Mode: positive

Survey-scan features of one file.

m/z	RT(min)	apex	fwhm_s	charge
562.491	15.82	6.3e1	6	-
636.592	15.82	6.1e1	7	-
536.482	15.82	6.0e1	16	-
648.585	15.82	5.5e1	3	-
617.545	15.82	2.9e1	3	-
486.477	15.82	1.7e1	6	-
441.284	15.83	6.9e1	2	-
555.531	15.83	3.1e1	11	-
716.627	15.83	2.6e1	4	-
570.554	15.83	2.4e1	2	-
506.442	15.83	2.4e1	5	-
215.121	15.83	1.7e1	8	-
620.569	15.84	6.8e1	11	-
652.609	15.84	4.6e1	5	-
581.544	15.84	4.2e1	7	-
635.583	15.84	3.1e1	4	-
587.501	15.84	2.2e1	3	-
696.613	15.84	1.8e1	3	-
486.308	15.84	1.7e1	4	-
265.953	15.84	1.3e1	6	-
614.527	15.85	3.8e1	5	-
186.979	15.85	3.3e1	9	-
589.516	15.85	3.1e1	5	-
556.546	15.85	2.3e1	6	-
704.637	15.85	2.1e1	3	-
140.996	15.86	5.1e1	4	-
658.580	15.86	4.4e1	7	-
619.555	15.86	3.5e1	7	-
546.465	15.86	3.5e1	5	-
677.618	15.86	2.6e1	3	-
528.517	15.86	2.3e1	5	-
245.877	15.86	2.1e1	6	-
756.507	15.86	2.0e1	5	-
602.524	15.86	6.0e1	13	-
704.653	15.86	2.7e1	5	-
471.302	15.86	2.0e1	6	-
182.192	15.86	1.7e1	4	-
730.663	15.86	1.6e1	3	-
550.493	15.87	6.4e1	7	-
622.581	15.87	6.3e1	4	-
498.474	15.87	3.9e1	5	-
609.571	15.87	3.8e1	10	-
525.486	15.87	3.4e1	15	-
115.972	15.87	2.2e1	6	-
559.455	15.87	2.0e1	5	-
113.970	15.87	1.9e1	6	-
599.497	15.87	1.5e1	4	-
519.420	15.87	1.4e1	4	-
143.962	15.88	6.9e1	24	-
562.501	15.88	6.8e1	12	-
648.595	15.88	5.0e1	3	-
609.565	15.88	3.5e1	9	-
520.448	15.88	3.2e1	3	-
626.503	15.88	3.2e1	5	-
494.432	15.88	3.2e1	4	-
142.990	15.88	2.0e1	7	-
470.452	15.88	1.9e1	4	-
715.137	15.88	1.5e1	5	-
699.573	15.88	1.4e1	5	-
646.580	15.89	5.4e1	11	-
588.506	15.89	5.2e1	6	-
684.573	15.89	1.9e1	4	-
518.466	15.89	1.5e1	4	-
472.458	15.89	1.1e1	4	-
604.543	15.90	7.5e1	11	1
590.520	15.90	7.5e1	3	1
610.577	15.90	6.2e1	16	-
581.535	15.90	4.8e1	6	-
676.624	15.90	4.4e1	11	-
656.569	15.90	3.3e1	4	-
537.482	15.90	2.9e1	5	-
617.536	15.90	2.7e1	4	-
146.983	15.90	2.5e1	4	-
700.620	15.90	2.5e1	3	-
568.394	15.90	1.6e1	2	-
703.633	15.90	1.4e1	6	-
568.541	15.91	7.6e1	6	-
534.474	15.91	5.0e1	5	-
660.600	15.91	4.9e1	11	-
601.505	15.91	2.8e1	6	-
639.633	15.91	2.4e1	4	-
559.351	15.91	1.7e1	3	-
507.454	15.91	1.3e1	8	-
680.617	15.91	3.3e1	8	-
497.476	15.91	1.3e1	6	-
575.496	15.92	3.4e1	2	-
639.605	15.92	2.6e1	4	-
398.280	15.92	2.4e1	6	-
101.015	15.92	1.8e1	4	-
607.551	15.93	5.8e1	4	-
574.489	15.93	4.3e1	4	-
140.998	15.93	3.8e1	8	-
620.572	15.94	7.4e1	3	-
441.292	15.94	7.2e1	5	-
554.528	15.94	7.1e1	9	1
636.603	15.94	6.3e1	7	-
522.463	15.94	4.3e1	2	-
633.570	15.94	3.5e1	5	-
655.544	15.94	1.6e1	8	-
515.330	15.94	1.5e1	3	-
